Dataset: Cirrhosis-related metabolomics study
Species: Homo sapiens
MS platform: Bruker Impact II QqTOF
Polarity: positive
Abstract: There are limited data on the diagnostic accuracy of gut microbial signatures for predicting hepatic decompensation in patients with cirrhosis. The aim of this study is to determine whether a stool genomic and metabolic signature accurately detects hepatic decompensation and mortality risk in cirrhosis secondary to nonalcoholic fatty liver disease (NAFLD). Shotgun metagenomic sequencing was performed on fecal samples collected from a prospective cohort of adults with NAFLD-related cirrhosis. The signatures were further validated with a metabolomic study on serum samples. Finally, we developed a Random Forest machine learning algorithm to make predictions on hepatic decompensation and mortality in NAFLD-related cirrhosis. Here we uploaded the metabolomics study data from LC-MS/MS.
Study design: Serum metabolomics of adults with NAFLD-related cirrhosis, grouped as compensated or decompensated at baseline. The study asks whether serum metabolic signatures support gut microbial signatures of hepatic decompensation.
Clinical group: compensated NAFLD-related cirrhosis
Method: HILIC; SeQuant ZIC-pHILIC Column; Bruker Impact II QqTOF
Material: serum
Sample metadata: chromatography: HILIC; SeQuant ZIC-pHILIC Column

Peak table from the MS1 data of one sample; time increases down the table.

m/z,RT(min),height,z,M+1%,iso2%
818.371,3.22,1.1e3,-,-,-
810.568,3.22,1.1e3,-,-,-
847.396,3.22,7.7e2,-,-,-
733.314,3.27,1.6e3,-,-,-
815.173,3.27,1.4e3,-,-,-
757.332,3.27,1.3e3,-,-,-
744.727,3.27,9.1e2,-,-,-
875.612,3.27,8.7e2,-,-,-
1001.602,3.27,8.6e2,-,-,-
422.238,3.32,1.6e3,-,-,-
419.228,3.32,1.1e3,-,-,-
835.788,3.32,1.0e3,-,-,-
923.897,3.32,7.2e2,-,-,-
728.506,3.37,1.2e3,-,-,-
696.989,3.37,1.1e3,-,-,-
782.747,3.37,8.7e2,-,-,-
744.522,3.37,7.9e2,-,-,-
814.974,3.37,7.4e2,-,-,-
765.740,3.42,2.1e3,-,-,-
516.300,3.42,1.7e3,-,-,-
482.293,3.42,1.5e3,-,-,-
575.372,3.42,1.2e3,-,-,-
858.598,3.42,8.6e2,-,-,-
777.940,3.42,8.6e2,-,-,-
689.887,3.47,1.2e3,-,-,-
173.116,3.47,1.0e3,-,-,-
731.010,3.47,9.6e2,-,-,-
857.604,3.47,9.2e2,-,-,-
699.329,3.47,8.4e2,-,-,-
934.152,3.51,1.1e3,-,-,-
855.580,3.51,8.6e2,-,-,-
857.852,3.51,7.7e2,-,-,-
908.637,3.56,1.1e3,-,-,-
814.567,3.56,9.8e2,-,-,-
122.096,3.66,1.4e3,-,-,-
785.047,3.66,1.1e3,-,-,-
803.363,3.66,1.0e3,-,-,-
894.371,3.66,9.8e2,-,-,-
823.574,3.66,9.5e2,-,-,-
880.600,3.71,1.9e3,-,-,-
634.263,3.71,8.9e2,-,-,-
934.648,3.71,8.8e2,-,-,-
905.135,3.71,8.3e2,-,-,-
176.091,3.76,2.0e3,-,-,-
777.145,3.76,1.6e3,-,-,-
751.326,3.76,1.6e3,-,-,-
821.372,3.76,1.4e3,-,-,-
233.096,3.76,1.2e3,-,-,-
681.477,3.76,1.2e3,-,-,-
748.724,3.76,1.1e3,-,-,-
689.981,3.76,1.0e3,-,-,-
818.372,3.81,2.2e3,-,-,-
214.143,3.81,1.9e3,-,-,-
132.102,3.81,1.9e3,-,-,-
682.477,3.81,1.4e3,-,-,-
725.108,3.81,1.3e3,-,-,-
817.568,3.81,1.2e3,-,-,-
697.156,3.81,1.2e3,-,-,-
722.304,3.81,1.2e3,-,-,-
747.725,3.81,1.2e3,-,-,-
714.498,3.81,1.2e3,-,-,-
719.006,3.81,1.1e3,-,-,-
731.112,3.81,1.1e3,-,-,-
785.750,3.81,1.1e3,-,-,-
804.565,3.81,1.1e3,-,-,-
663.467,3.81,1.0e3,-,-,-
803.166,3.81,1.0e3,-,-,-
774.340,3.86,2.2e3,-,-,-
789.151,3.86,2.1e3,-,-,-
765.735,3.86,2.1e3,-,-,-
762.932,3.86,2.1e3,-,-,-
756.729,3.86,1.7e3,-,-,-
692.319,3.86,1.5e3,-,-,-
141.054,3.86,1.5e3,-,-,-
191.090,3.86,1.5e3,-,-,-
728.510,3.86,1.4e3,3,78,-
797.361,3.86,1.1e3,-,-,-
809.959,3.86,1.0e3,-,-,-
261.132,3.91,1.9e3,-,-,-
633.256,3.91,1.9e3,-,-,-
768.341,3.91,1.8e3,-,-,-
271.164,3.91,1.7e3,-,-,-
780.150,3.91,1.6e3,-,-,-
726.179,3.91,1.6e3,-,-,-
905.621,3.91,1.6e3,-,-,-
854.583,3.91,1.4e3,-,-,-
826.777,3.91,1.4e3,-,-,-
116.070,3.91,1.2e3,-,-,-
865.395,3.91,1.2e3,-,-,-
728.111,3.91,1.2e3,-,-,-
715.903,3.91,1.1e3,-,-,-
665.470,3.91,1.0e3,-,-,-
743.355,3.91,8.9e2,-,-,-
301.119,3.96,2.5e3,-,-,-
185.117,3.96,2.2e3,-,-,-
631.240,3.96,2.2e3,-,-,-
249.134,3.96,2.0e3,-,-,-
466.315,3.96,2.0e3,-,-,-
783.347,3.96,1.9e3,-,-,-
135.080,3.96,1.8e3,-,-,-
694.344,3.96,1.8e3,-,-,-
699.491,3.96,1.8e3,-,-,-
700.303,3.96,1.8e3,1,62,-
347.201,3.96,1.4e3,-,-,-
800.363,3.96,1.2e3,-,-,-
963.596,4.01,2.2e3,-,-,-
405.211,4.01,1.8e3,-,-,-
812.367,4.01,1.7e3,-,-,-
829.978,4.01,1.5e3,-,-,-
526.265,4.01,1.5e3,-,-,-
756.528,4.01,1.5e3,-,-,-
780.737,4.01,1.5e3,-,-,-
745.716,4.01,1.4e3,-,-,-
155.106,4.01,1.2e3,-,-,-
699.822,4.01,1.1e3,-,-,-
778.139,4.01,1.1e3,-,-,-
823.776,4.01,1.1e3,-,-,-
731.347,4.01,1.1e3,-,-,-
926.643,4.01,1.1e3,-,-,-
941.650,4.01,9.1e2,-,-,-
188.128,4.06,1.9e3,-,-,-
748.325,4.06,1.9e3,-,-,-
798.156,4.06,1.8e3,-,-,-
704.659,4.06,1.5e3,-,-,-
771.335,4.06,1.5e3,-,-,-
759.543,4.06,1.5e3,-,-,-
459.257,4.06,1.4e3,-,-,-
508.373,4.06,1.4e3,-,-,-
719.168,4.06,1.4e3,-,-,-
809.166,4.06,1.3e3,-,-,-
821.770,4.06,1.2e3,-,-,-
839.580,4.06,1.0e3,-,-,-
712.485,4.06,1.0e3,-,-,-
745.919,4.06,8.9e2,-,-,-
708.998,4.06,8.6e2,-,-,-
783.546,4.11,2.2e3,-,-,-
800.556,4.11,2.2e3,-,-,-
759.930,4.11,2.1e3,-,-,-
800.758,4.11,1.9e3,-,-,-
832.779,4.11,1.5e3,-,-,-
826.575,4.11,1.5e3,-,-,-
775.140,4.11,1.5e3,-,-,-
742.718,4.11,1.4e3,-,-,-
817.970,4.11,1.4e3,-,-,-
783.744,4.11,1.4e3,-,-,-
714.168,4.11,1.4e3,-,-,-
898.626,4.11,1.3e3,-,-,-
711.668,4.11,1.3e3,-,-,-
706.996,4.11,1.2e3,-,-,-
736.120,4.11,1.2e3,-,-,-
694.488,4.11,1.1e3,-,-,-
281.160,4.11,1.1e3,-,-,-
864.804,4.11,1.1e3,-,-,-
850.985,4.11,1.0e3,-,-,-
839.382,4.11,1.0e3,-,-,-
731.109,4.11,1.0e3,-,-,-
728.306,4.11,1.0e3,-,-,-
684.981,4.11,1.0e3,-,-,-
817.770,4.11,9.2e2,-,-,-
134.060,4.16,2.3e3,-,-,-
835.780,4.16,2.0e3,-,-,-
731.510,4.16,1.9e3,-,-,-
791.752,4.16,1.9e3,-,-,-
780.145,4.16,1.9e3,-,-,-
801.157,4.16,1.9e3,-,-,-
768.936,4.16,1.8e3,-,-,-
809.962,4.16,1.8e3,-,-,-
722.504,4.16,1.8e3,-,-,-
736.715,4.16,1.8e3,-,-,-
804.160,4.16,1.7e3,-,-,-
806.365,4.16,1.6e3,-,-,-
739.715,4.16,1.5e3,-,-,-
687.480,4.16,1.4e3,-,-,-
841.390,4.16,1.4e3,-,-,-
807.157,4.16,1.3e3,-,-,-
923.639,4.16,1.3e3,-,-,-
490.286,4.16,1.3e3,-,-,-
847.386,4.16,1.2e3,-,-,-
870.803,4.16,1.2e3,-,-,-
789.744,4.16,1.2e3,-,-,-
724.175,4.16,1.2e3,-,-,-
836.380,4.16,1.2e3,-,-,-
728.682,4.16,1.1e3,-,-,-
811.968,4.16,1.1e3,-,-,-
734.111,4.16,1.1e3,-,-,-
755.863,4.16,8.5e2,-,-,-
168.101,4.21,2.4e3,-,-,-
818.568,4.21,2.2e3,-,-,-
815.566,4.21,2.0e3,-,-,-
786.149,4.21,1.9e3,-,-,-
821.174,4.21,1.9e3,-,-,-
788.953,4.21,1.8e3,-,-,-
765.935,4.21,1.8e3,-,-,-
771.937,4.21,1.8e3,-,-,-
745.522,4.21,1.8e3,-,-,-
800.958,4.21,1.8e3,-,-,-
821.370,4.21,1.7e3,-,-,-
850.392,4.21,1.7e3,-,-,-
832.980,4.21,1.7e3,-,-,-
809.763,4.21,1.7e3,-,-,-
